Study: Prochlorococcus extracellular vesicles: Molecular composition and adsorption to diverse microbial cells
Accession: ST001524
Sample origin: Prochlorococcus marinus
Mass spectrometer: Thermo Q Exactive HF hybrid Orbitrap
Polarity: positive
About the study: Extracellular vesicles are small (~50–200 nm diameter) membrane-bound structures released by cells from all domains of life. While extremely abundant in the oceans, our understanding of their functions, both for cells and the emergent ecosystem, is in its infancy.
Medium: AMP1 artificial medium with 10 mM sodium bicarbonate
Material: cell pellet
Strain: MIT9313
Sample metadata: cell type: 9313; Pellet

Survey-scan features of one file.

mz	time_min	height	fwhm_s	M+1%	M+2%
422.885	22.66	4.0e5	32	-	-
210.943	22.66	4.0e5	26	-	-
827.239	22.66	3.6e5	12	-	-
594.870	22.66	3.6e5	23	-	-
781.803	22.66	3.1e5	16	-	-
750.303	22.66	2.8e5	9	-	-
860.213	22.66	2.8e5	9	-	-
659.276	22.66	2.6e5	5	-	-
871.706	22.66	2.2e5	6	-	-
744.798	22.66	1.3e5	8	-	-
805.761	22.67	5.6e5	30	36	-
806.728	22.67	4.8e5	23	-	-
728.322	22.67	3.9e5	5	-	-
128.576	22.67	3.8e5	13	-	-
129.332	22.67	3.5e5	4	-	-
528.851	22.67	3.3e5	13	-	-
763.268	22.67	2.8e5	13	-	-
878.249	22.67	2.6e5	7	-	-
838.729	22.67	2.6e5	5	-	-
825.268	22.67	2.3e5	17	-	-
876.777	22.67	2.2e5	19	-	-
303.900	22.67	1.2e5	9	-	-
783.276	22.67	1.2e5	13	-	-
606.295	22.67	1.1e5	19	-	-
173.078	22.67	1.1e5	12	-	-
857.739	22.69	6.6e5	22	-	-
355.929	22.69	5.0e5	25	-	-
834.785	22.69	2.8e5	6	-	-
460.859	22.69	2.4e5	24	-	-
719.303	22.69	1.3e5	4	-	-
400.903	22.69	1.2e5	8	-	-
784.743	22.70	8.2e5	27	-	-
689.775	22.70	7.5e5	30	-	-
488.842	22.70	7.1e5	31	-	-
253.932	22.70	6.2e5	38	-	-
142.967	22.70	5.6e5	38	-	-
770.313	22.70	5.5e5	26	-	-
879.720	22.70	4.9e5	20	-	-
845.277	22.70	3.8e5	15	-	-
438.864	22.70	3.1e5	5	-	-
647.783	22.70	3.0e5	7	-	-
104.993	22.70	2.5e5	5	-	-
292.920	22.70	2.4e5	13	-	-
748.832	22.70	2.3e5	23	-	-
762.799	22.70	1.2e5	8	-	-
129.004	22.70	1.2e5	6	-	-
817.721	22.72	7.9e5	22	-	-
170.950	22.72	7.6e5	41	-	-
890.709	22.72	7.1e5	25	-	-
532.870	22.72	5.6e5	33	-	-
888.742	22.72	5.0e5	21	-	-
766.746	22.72	4.6e5	22	-	-
82.027	22.72	3.5e5	20	-	-
554.852	22.72	3.4e5	26	-	-
682.798	22.72	3.0e5	15	-	-
765.240	22.72	2.8e5	16	-	-
730.294	22.72	2.5e5	13	-	-
527.835	22.72	2.1e5	18	-	-
180.044	22.72	1.4e5	13	-	-
731.756	22.73	8.2e5	26	-	-
859.712	22.73	6.8e5	27	-	-
783.778	22.73	6.0e5	23	30	-
510.851	22.73	4.4e5	25	-	-
743.760	22.73	4.0e5	21	-	-
838.230	22.73	3.9e5	8	-	-
726.762	22.73	3.8e5	30	-	-
876.276	22.73	3.6e5	15	-	-
359.896	22.73	3.5e5	11	-	-
638.834	22.73	3.1e5	23	-	-
794.267	22.73	2.5e5	18	-	-
701.266	22.73	2.2e5	6	-	-
762.835	22.73	2.1e5	19	-	-
123.055	22.73	1.3e5	9	-	-
99.067	22.73	1.1e5	13	-	-
740.783	22.75	8.5e5	26	-	-
386.887	22.75	6.1e5	35	-	-
823.295	22.75	5.8e5	11	-	-
510.888	22.75	5.0e5	29	-	-
575.293	22.75	4.7e5	14	-	-
541.819	22.75	4.4e5	14	-	-
899.730	22.75	4.2e5	10	-	-
874.305	22.75	3.9e5	24	-	-
704.779	22.75	3.7e5	17	-	-
532.833	22.75	3.5e5	35	-	-
293.955	22.75	3.4e5	12	-	-
679.274	22.75	3.0e5	8	-	-
784.817	22.75	2.9e5	22	-	-
836.258	22.75	1.4e5	14	-	-
792.795	22.75	1.3e5	10	-	-
781.304	22.76	5.7e5	8	-	-
802.820	22.76	5.6e5	31	-	-
616.852	22.76	4.8e5	34	-	-
699.769	22.76	4.3e5	30	-	-
603.819	22.76	3.4e5	10	-	-
210.976	22.76	2.5e5	11	-	-
561.829	22.76	2.0e5	27	-	-
626.792	22.76	1.5e5	9	-	-
710.286	22.76	1.4e5	6	-	-
429.867	22.76	1.1e5	5	-	-
812.304	22.78	8.1e5	17	53	-
643.839	22.78	7.9e5	5	-	-
759.322	22.78	5.3e5	21	93	-
129.332	22.78	4.8e5	11	-	-
722.780	22.78	3.8e5	15	-	-
250.949	22.78	3.8e5	23	-	-
782.739	22.78	2.4e5	4	-	-
579.865	22.78	1.4e5	11	-	-
854.296	22.79	8.5e5	29	-	-
665.820	22.79	8.3e5	19	-	-
699.799	22.79	8.0e5	28	-	-
667.794	22.79	7.8e5	22	-	-
594.805	22.79	7.7e5	26	-	-
765.742	22.79	7.6e5	27	-	-
709.784	22.79	7.6e5	29	-	-
696.852	22.79	7.4e5	34	-	-
656.802	22.79	7.2e5	25	-	-
404.887	22.79	7.2e5	36	-	-
687.802	22.79	6.9e5	25	-	-
645.811	22.79	6.4e5	13	-	-
827.742	22.79	6.2e5	22	-	-
531.833	22.79	5.5e5	27	-	-
634.818	22.79	5.3e5	16	-	-
832.314	22.79	5.0e5	14	59	-
583.810	22.79	4.9e5	7	-	-
128.576	22.79	4.8e5	11	-	-
280.923	22.79	4.3e5	39	-	-
102.975	22.79	4.2e5	30	-	-
739.313	22.79	4.2e5	13	-	-
612.839	22.79	3.9e5	8	-	-
761.294	22.79	3.3e5	18	142	-
748.331	22.79	3.3e5	21	-	-
814.777	22.79	3.1e5	6	-	-
675.340	22.79	2.8e5	15	-	-
772.286	22.79	2.7e5	14	-	-
581.838	22.79	2.5e5	12	-	-
856.769	22.79	2.3e5	8	-	-
633.349	22.79	1.3e5	8	-	-
810.743	22.79	1.3e5	5	-	-
898.259	22.79	1.3e5	8	-	-
666.322	22.79	1.1e5	9	-	-
593.832	22.81	8.1e5	32	-	-
707.811	22.81	7.8e5	30	-	-
885.296	22.81	7.7e5	21	-	-
823.798	22.81	7.6e5	27	39	-
90.977	22.81	5.7e5	39	-	-
488.869	22.81	5.5e5	35	-	-
865.786	22.81	5.3e5	18	-	-
717.331	22.81	4.8e5	13	-	-
834.286	22.81	4.6e5	17	-	-
712.259	22.81	3.4e5	15	108	-
294.906	22.81	3.3e5	17	-	-
805.258	22.81	3.1e5	14	-	-
706.340	22.81	2.7e5	10	-	-
668.295	22.81	1.4e5	7	-	-
868.799	22.81	1.4e5	12	-	-
303.908	22.81	1.1e5	13	-	-
315.906	22.82	5.8e5	34	-	-
316.921	22.82	5.3e5	36	-	-
678.816	22.82	3.4e5	32	-	-
754.248	22.82	1.3e5	8	-	-
593.807	22.84	7.3e5	31	-	-
426.868	22.84	7.1e5	39	-	-
656.834	22.84	6.8e5	31	-	-
462.878	22.84	3.9e5	16	-	-
422.871	22.84	3.5e5	26	-	-
847.249	22.84	2.6e5	4	-	-
292.920	22.84	2.4e5	12	-	-
356.900	22.84	2.4e5	21	-	-
718.834	22.85	8.5e5	30	-	-
822.742	22.85	8.5e5	30	-	-
888.707	22.85	8.2e5	29	-	-
382.904	22.85	7.6e5	38	-	-
866.726	22.85	7.1e5	26	-	-
801.314	22.85	6.9e5	27	-	-
594.833	22.85	4.4e5	17	-	-
638.797	22.85	4.4e5	27	-	-
315.937	22.85	4.0e5	22	-	-
576.834	22.85	3.5e5	8	-	-
700.834	22.85	3.4e5	13	-	-
623.829	22.85	3.3e5	10	-	-
814.276	22.85	2.8e5	22	-	-
744.762	22.85	2.3e5	6	-	-
828.742	22.85	2.1e5	21	-	-
298.922	22.87	6.9e5	39	-	-
660.783	22.87	5.7e5	30	-	-
448.849	22.87	5.4e5	12	-	-
421.870	22.87	5.2e5	36	-	-
790.322	22.87	4.8e5	15	-	-
275.940	22.87	4.8e5	14	-	-
621.856	22.87	3.9e5	13	-	-
770.813	22.87	3.4e5	4	-	-
572.807	22.87	3.1e5	6	-	-
355.899	22.87	3.1e5	10	-	-
568.842	22.87	3.0e5	13	-	-
601.846	22.87	2.7e5	4	-	-
170.983	22.88	4.2e5	39	-	-
360.923	22.88	3.8e5	12	-	-
801.754	22.91	2.5e5	14	-	-
130.969	22.91	2.0e5	6	-	-
86.061	22.91	1.1e5	6	-	-
845.715	22.93	4.9e5	7	-	-
872.772	22.93	4.1e5	8	-	-
610.804	22.93	3.7e5	10	-	-
834.725	22.93	3.5e5	8	-	-
779.771	22.93	3.2e5	6	-	-
856.707	22.93	2.9e5	7	-	-
808.799	22.94	8.5e5	7	-	-
861.781	22.94	6.5e5	10	-	-
819.791	22.94	5.8e5	7	-	-
841.772	22.94	3.8e5	8	-	-
757.789	22.94	3.8e5	4	-	-
719.745	22.94	3.2e5	5	-	-
852.762	22.94	3.2e5	4	-	-
797.808	22.94	3.0e5	7	-	-
761.734	22.94	2.1e5	6	-	-
842.713	22.96	8.5e5	8	-	-
798.750	22.96	8.5e5	9	-	-
766.809	22.96	6.1e5	7	-	-
788.791	22.96	5.8e5	5	-	-
735.808	22.96	5.4e5	5	-	-
777.799	22.96	5.2e5	5	-	-
830.782	22.96	4.6e5	4	-	-
892.781	22.96	4.2e5	7	-	-
839.801	22.96	3.9e5	4	-	-
755.819	22.96	3.8e5	6	-	-
864.693	22.96	3.2e5	4	-	-
228.934	22.96	3.2e5	13	-	-
838.714	22.96	2.9e5	6	-	-
785.785	22.96	2.7e5	6	-	-
821.763	22.96	2.5e5	4	-	-
796.776	22.96	2.3e5	4	-	-
123.056	22.96	2.0e5	13	-	-
881.790	22.97	3.7e5	4	-	-
724.817	22.97	3.6e5	8	-	-
827.777	22.97	3.2e5	4	-	-
187.945	22.97	2.8e5	22	-	-
693.817	22.97	2.7e5	4	-	-
878.787	22.99	7.4e5	8	-	-
858.778	22.99	6.2e5	6	-	-
776.768	22.99	6.1e5	8	-	-
774.795	22.99	4.5e5	6	-	-
894.757	22.99	3.1e5	8	-	-
610.776	22.99	2.6e5	5	-	-
682.827	22.99	2.3e5	6	-	-
796.689	23.00	8.5e5	9	-	-
370.869	23.00	8.1e5	10	-	-
480.819	23.00	6.4e5	13	-	-
854.741	23.00	6.3e5	7	-	-
252.908	23.00	5.3e5	13	-	-
858.687	23.00	4.9e5	5	-	-
424.844	23.00	4.3e5	6	-	-
860.748	23.00	4.2e5	6	-	-
160.965	23.00	3.4e5	26	-	-
692.749	23.00	3.0e5	8	-	-
438.840	23.00	2.6e5	6	-	-
122.547	23.00	2.5e5	127	-	-
730.746	23.02	7.2e5	8	-	-
374.867	23.02	6.1e5	10	-	-
752.724	23.02	6.0e5	7	-	-
730.710	23.02	5.6e5	6	-	-
520.811	23.02	5.4e5	10	-	-
836.707	23.02	5.0e5	6	-	-
792.739	23.02	4.4e5	10	-	-
812.661	23.02	4.3e5	7	-	-
774.705	23.02	3.8e5	6	-	-
185.923	23.02	3.1e5	14	-	-
442.838	23.02	3.1e5	9	-	-
746.686	23.02	3.0e5	7	-	-
250.051	23.02	2.8e5	19	-	-
876.722	23.02	2.4e5	4	-	-
874.659	23.02	2.4e5	6	-	-
708.722	23.02	2.2e5	5	-	-
706.697	23.03	7.3e5	9	-	-
684.715	23.03	5.9e5	9	-	-
814.724	23.03	5.5e5	7	-	-
746.720	23.03	4.1e5	9	-	-
768.698	23.03	4.1e5	7	-	-
520.786	23.03	4.0e5	7	-	-
458.812	23.03	3.7e5	6	-	-
586.757	23.03	3.6e5	10	-	-
830.697	23.03	3.6e5	9	-	-
332.875	23.03	3.1e5	9	-	-
852.679	23.03	2.9e5	5	-	-
602.756	23.03	2.8e5	12	-	-
348.849	23.03	2.7e5	7	-	-
688.777	23.03	2.7e5	8	-	-
790.678	23.03	2.7e5	6	-	-
358.871	23.03	2.5e5	5	-	-
604.794	23.03	2.3e5	6	-	-
728.796	23.03	2.3e5	11	-	-
662.734	23.05	5.1e5	10	-	-
348.875	23.05	3.5e5	16	-	-
808.714	23.05	2.2e5	8	-	-
336.871	23.06	7.5e5	11	-	-
848.734	23.06	7.0e5	9	-	-
724.733	23.06	6.2e5	8	-	-
291.888	23.06	6.2e5	12	-	-
640.724	23.06	5.9e5	8	-	-
226.910	23.06	5.6e5	12	-	-
744.769	23.06	2.3e5	10	-	-
388.867	23.06	1.8e5	10	-	-
616.706	23.08	8.1e5	8	-	-
374.855	23.08	6.8e5	16	-	-
430.795	23.08	6.4e5	10	-	-
786.734	23.08	6.3e5	9	-	-
640.751	23.08	5.4e5	9	-	-
468.790	23.08	5.3e5	10	-	-
722.671	23.08	4.0e5	8	-	-
496.767	23.08	3.9e5	9	-	-
678.707	23.08	3.8e5	8	-	-
498.829	23.08	3.7e5	9	-	-
536.759	23.08	3.5e5	8	-	-
682.768	23.08	3.4e5	8	-	-
476.847	23.08	3.2e5	9	-	-
656.726	23.08	3.2e5	8	-	-
514.804	23.08	3.1e5	9	-	-
828.636	23.08	3.1e5	9	-	-
762.691	23.08	2.6e5	6	-	-
806.650	23.08	2.6e5	5	-	-
440.821	23.08	2.5e5	8	-	-
454.813	23.08	2.4e5	8	-	-
119.982	23.08	2.0e5	13	-	-
762.660	23.08	1.9e5	5	-	-
756.680	23.08	1.6e5	6	-	-
430.820	23.09	8.0e5	12	-	-
696.743	23.09	7.7e5	9	-	-
556.769	23.09	6.5e5	9	-	-
578.752	23.09	6.1e5	8	-	-
550.735	23.09	6.1e5	9	-	-
496.793	23.09	5.1e5	13	-	-
334.853	23.09	4.5e5	11	-	-
634.742	23.09	4.4e5	10	-	-
864.709	23.09	4.4e5	9	-	-
802.708	23.09	4.3e5	8	-	-
536.785	23.09	3.7e5	11	-	-
242.885	23.09	3.7e5	11	-	-
594.723	23.09	3.6e5	10	-	-
700.688	23.09	3.4e5	8	-	-
740.706	23.09	3.3e5	9	-	-
572.743	23.09	3.0e5	7	-	-
602.731	23.09	2.9e5	9	-	-
656.698	23.09	2.7e5	9	-	-
704.750	23.09	2.5e5	8	-	-
620.768	23.09	2.4e5	7	-	-
492.821	23.09	2.3e5	10	-	-
618.731	23.09	2.2e5	9	-	-
182.140	23.09	1.6e5	16	-	-
886.687	23.09	1.4e5	8	-	-
612.761	23.11	8.3e5	10	-	-
122.946	23.11	6.6e5	18	-	-
674.762	23.11	6.5e5	6	-	-
550.760	23.11	4.7e5	10	-	-
244.908	23.11	3.2e5	20	-	-
284.867	23.11	3.0e5	19	-	-
512.741	23.11	2.9e5	10	-	-
566.709	23.11	2.7e5	8	-	-
164.898	23.11	2.7e5	11	-	-
268.881	23.11	2.4e5	13	-	-
243.911	23.11	2.3e5	17	-	-
818.680	23.11	2.3e5	8	-	-
766.751	23.11	2.3e5	11	-	-
436.828	23.11	2.2e5	5	-	-
552.733	23.11	2.1e5	8	-	-
552.759	23.11	2.0e5	11	-	-
350.827	23.11	2.0e5	11	-	-
484.764	23.11	1.8e5	4	-	-
138.919	23.11	1.8e5	11	-	-
408.839	23.11	1.5e5	9	-	-
390.802	23.12	6.4e5	11	-	-
406.840	23.12	5.7e5	12	-	-
758.745	23.12	4.7e5	8	-	-
362.824	23.12	4.4e5	11	-	-
712.717	23.12	4.1e5	8	-	-
488.762	23.12	3.9e5	10	-	-
632.680	23.12	3.6e5	7	-	-
446.769	23.12	3.4e5	8	-	-
614.759	23.12	2.6e5	10	-	-
734.700	23.12	2.3e5	7	-	-
880.682	23.12	2.2e5	5	-	-
528.779	23.14	5.8e5	10	-	-
718.726	23.14	5.7e5	9	-	-
368.820	23.14	5.6e5	10	-	-
526.716	23.14	4.6e5	8	-	-
506.797	23.14	4.5e5	9	-	-
512.767	23.14	4.3e5	13	-	-
592.777	23.14	4.2e5	10	-	-
300.811	23.14	4.1e5	10	-	-
628.736	23.14	3.9e5	7	-	-
346.838	23.14	3.8e5	12	-	-
446.795	23.14	3.8e5	11	-	-
606.753	23.14	3.7e5	8	-	-
406.776	23.14	3.6e5	9	-	-
460.744	23.14	3.2e5	9	-	-
246.882	23.14	2.5e5	11	-	-
698.742	23.14	2.3e5	7	-	-
650.716	23.14	2.2e5	7	-	-
456.797	23.14	2.2e5	9	-	-
384.794	23.14	2.1e5	8	-	-
514.765	23.14	2.1e5	8	-	-
354.780	23.14	2.0e5	7	-	-
